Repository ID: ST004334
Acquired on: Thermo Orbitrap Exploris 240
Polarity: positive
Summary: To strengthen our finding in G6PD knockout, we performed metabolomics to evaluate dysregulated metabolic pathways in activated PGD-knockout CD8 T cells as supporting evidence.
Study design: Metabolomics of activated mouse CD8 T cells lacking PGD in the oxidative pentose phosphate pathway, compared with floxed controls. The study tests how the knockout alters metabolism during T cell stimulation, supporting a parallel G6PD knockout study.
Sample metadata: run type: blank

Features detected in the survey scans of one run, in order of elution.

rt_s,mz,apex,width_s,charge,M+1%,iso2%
955,158.922,7.9e3,44,-,-,-
955,213.123,5.0e3,9,-,-,-
957,222.980,5.6e4,74,-,-,-
957,256.928,4.5e4,47,-,-,-
957,222.001,1.2e4,117,-,-,-
957,324.158,1.1e4,143,-,-,-
957,218.943,8.6e3,32,-,-,-
957,338.876,7.4e3,44,-,-,-
957,165.965,7.2e3,57,-,-,-
957,262.201,6.8e3,93,-,-,-
957,383.204,5.2e3,21,-,-,-
958,240.925,4.6e4,38,-,-,-
958,395.195,3.4e4,76,-,-,-
958,195.130,3.0e4,16,-,-,-
958,239.159,2.2e4,27,-,-,-
958,195.131,2.1e4,16,-,-,-
958,356.887,1.9e4,94,-,-,-
958,239.161,1.5e4,19,-,-,-
958,520.791,1.2e4,47,-,-,-
958,353.920,1.0e4,30,-,-,-
958,396.861,7.9e3,49,-,-,-
958,197.117,7.5e3,169,-,-,-
958,524.805,6.7e3,29,-,-,-
958,193.988,5.9e3,16,-,-,-
960,278.910,4.6e4,47,-,-,-
960,346.131,1.6e4,242,-,-,-
960,422.195,1.5e4,155,-,-,-
960,151.100,7.1e3,13,-,-,-
960,236.112,6.2e3,8,-,-,-
960,498.809,5.9e3,21,-,-,-
962,478.835,2.7e4,33,-,-,-
962,150.112,1.4e4,354,-,-,-
962,464.861,1.0e4,58,-,-,-
962,436.247,8.9e3,47,-,-,-
962,758.222,6.2e3,22,-,-,-
962,179.106,5.9e3,27,-,-,-
962,272.149,5.6e3,22,-,-,-
963,324.928,4.3e4,60,-,-,-
963,195.117,4.2e4,45,-,-,-
963,380.923,2.4e4,100,-,-,-
963,348.176,2.1e4,110,-,-,-
963,393.223,7.3e3,53,-,-,-
963,167.091,6.5e3,19,-,-,-
963,444.887,6.5e3,13,-,-,-
963,278.881,6.2e3,33,-,-,-
963,291.071,6.0e3,36,-,-,-
963,187.224,5.2e3,13,-,-,-
963,288.180,4.9e3,13,-,-,-
965,127.123,7.9e4,40,-,-,-
965,262.907,5.7e4,43,-,-,-
965,322.873,1.5e4,55,-,-,-
965,184.073,1.2e4,29,-,-,-
965,382.865,1.1e4,37,-,-,-
965,338.902,9.4e3,32,-,-,-
965,364.142,9.0e3,214,-,-,-
965,360.884,7.8e3,30,-,-,-
965,520.881,7.7e3,32,-,-,-
965,200.183,5.4e3,10,-,-,-
966,422.905,2.2e4,44,-,-,-
966,500.817,1.3e4,41,-,-,-
966,189.073,1.3e4,101,-,-,-
966,453.237,1.1e4,52,-,-,-
966,402.840,1.0e4,46,-,-,-
966,320.957,1.0e4,50,-,-,-
966,310.132,8.3e3,53,-,-,-
966,542.773,7.8e3,37,-,-,-
966,284.889,7.3e3,37,-,-,-
966,462.850,7.0e3,32,-,-,-
966,466.232,6.7e3,24,-,-,-
966,236.928,6.4e3,59,-,-,-
966,244.961,5.4e3,11,-,-,-
968,174.160,7.0e4,30,-,-,-
968,380.858,5.2e4,49,-,-,-
968,542.863,6.5e3,19,-,-,-
968,430.161,6.3e3,13,-,-,-
968,205.086,5.6e3,25,-,-,-
968,186.911,5.5e3,13,-,-,-
968,202.071,5.4e3,15,-,-,-
968,304.248,5.4e3,18,-,-,-
968,398.934,4.7e3,13,-,-,-
973,306.160,8.7e3,166,-,-,-
973,338.146,7.7e3,70,-,-,-
973,287.118,6.2e3,13,-,-,-
973,139.111,5.9e3,37,-,-,-
974,239.141,2.9e4,35,-,-,-
974,147.076,8.8e3,116,-,-,-
974,177.957,5.7e3,30,-,-,-
976,233.078,7.2e3,168,-,-,-
976,178.122,5.7e3,11,-,-,-
981,480.863,6.4e3,17,-,-,-
981,500.792,5.6e3,23,-,-,-
981,310.132,5.5e3,13,-,-,-
983,213.148,6.1e3,28,-,-,-
983,151.093,6.0e3,22,-,-,-
983,173.057,5.3e3,13,-,-,-
983,410.184,5.2e3,16,-,-,-
986,125.071,5.5e4,8,-,-,-
986,199.107,5.1e4,6,-,-,-
986,213.123,5.1e4,8,-,-,-
986,162.076,4.7e4,20,-,-,-
986,166.086,4.0e4,28,-,-,-
986,297.202,3.7e4,22,-,-,-
986,187.107,3.6e4,20,-,-,-
986,185.092,3.4e4,8,-,-,-
986,171.112,3.1e4,8,-,-,-
986,190.107,2.6e4,9,-,-,-
986,126.055,2.6e4,8,-,-,-
986,144.065,2.3e4,31,-,-,-
986,153.102,2.1e4,17,-,-,-
986,136.075,1.6e4,20,-,-,-
986,169.097,1.6e4,18,-,-,-
986,341.228,1.6e4,8,-,-,-
986,253.175,1.5e4,20,-,-,-
986,229.154,1.3e4,15,-,-,-
986,208.118,1.1e4,39,-,-,-
986,183.112,9.4e3,17,-,-,-
986,290.159,8.1e3,39,-,-,-
986,124.075,8.0e3,17,-,-,-
986,228.123,7.6e3,171,-,-,-
986,136.061,7.2e3,22,-,-,-
987,132.065,1.6e4,25,-,-,-
987,180.086,1.2e4,23,-,-,-
987,195.103,8.1e3,41,-,-,-
987,413.266,5.2e3,9,-,-,-
990,758.221,5.2e3,15,-,-,-
993,141.138,6.2e4,8,-,-,-
993,180.101,2.2e4,23,-,-,-
993,125.107,2.2e4,9,-,-,-
993,169.133,1.0e4,341,-,-,-
993,181.133,8.8e3,17,-,-,-
993,274.165,8.6e3,25,-,-,-
993,316.211,7.6e3,206,-,-,-
993,315.253,7.5e3,68,-,-,-
993,158.972,6.9e3,17,-,-,-
993,202.107,6.6e3,60,-,-,-
993,421.335,6.3e3,20,-,-,-
993,244.154,5.7e3,38,-,-,-
993,242.138,5.5e3,8,-,-,-
995,138.091,1.2e4,113,-,-,-
995,134.089,1.1e4,383,-,-,-
995,200.164,9.0e3,144,-,-,-
995,144.102,6.8e3,46,-,-,-
995,627.233,6.7e3,97,-,-,-
996,133.097,2.7e4,60,-,-,-
996,227.659,1.3e4,22,-,-,-
996,129.091,5.4e3,11,-,-,-
996,288.180,4.5e3,9,-,-,-
998,193.039,6.9e3,101,-,-,-
998,213.112,6.5e3,27,-,-,-
998,444.904,5.9e3,35,-,-,-
998,181.086,5.8e3,20,-,-,-
998,161.133,5.4e3,6,-,-,-
999,326.196,5.8e3,32,-,-,-
999,224.095,5.6e3,19,-,-,-
1001,195.134,9.7e3,107,-,-,-
1001,310.131,5.5e3,35,-,-,-
1003,195.117,4.6e4,99,-,-,-
1003,132.099,8.4e3,70,-,-,-
1003,202.071,5.2e3,10,-,-,-
1007,297.961,6.5e3,20,-,-,-
1007,224.049,5.1e3,8,-,-,-
1009,288.192,5.5e3,14,-,-,-
1009,258.975,5.5e3,11,-,-,-
1009,338.146,5.5e3,10,-,-,-
1012,291.071,5.8e3,26,-,-,-
1012,327.188,5.5e3,16,-,-,-
1014,151.100,7.6e3,45,-,-,-
1014,283.185,6.2e3,11,-,-,-
1014,226.180,5.4e3,11,-,-,-
1015,421.335,5.4e3,13,-,-,-
1015,318.938,5.0e3,18,-,-,-
1015,340.160,4.7e3,19,-,-,-
1017,193.159,5.1e3,21,-,-,-
1019,186.043,6.5e3,45,-,-,-
1019,227.175,6.1e3,18,-,-,-
1019,338.217,5.2e3,34,-,-,-
1020,195.127,4.8e4,36,-,-,-
1020,239.155,3.0e4,46,-,-,-
1020,151.100,8.2e3,46,-,-,-
1020,350.217,7.9e3,198,-,-,-
1020,127.111,5.9e3,22,-,-,-
1020,309.189,5.6e3,47,-,-,-
1020,246.075,5.4e3,8,-,-,-
1020,354.898,5.0e3,31,-,-,-
1022,200.008,6.8e3,37,-,-,-
1022,500.918,5.6e3,47,-,-,-
1022,347.954,4.6e3,16,-,-,-
1023,156.076,1.6e4,143,-,-,-
1023,254.975,6.1e3,19,-,-,-
1023,290.105,5.3e3,37,-,-,-
1025,124.075,5.8e3,22,-,-,-
1025,200.183,4.9e3,10,-,-,-
1027,239.141,2.7e4,62,-,-,-
1027,300.216,1.1e4,122,-,-,-
1027,396.915,6.8e3,71,-,-,-
1027,344.208,6.5e3,101,-,-,-
1027,202.072,5.1e3,11,-,-,-
1028,195.118,4.0e4,15,-,-,-
1028,239.141,3.1e4,37,-,-,-
1028,362.217,6.0e3,8,-,-,-
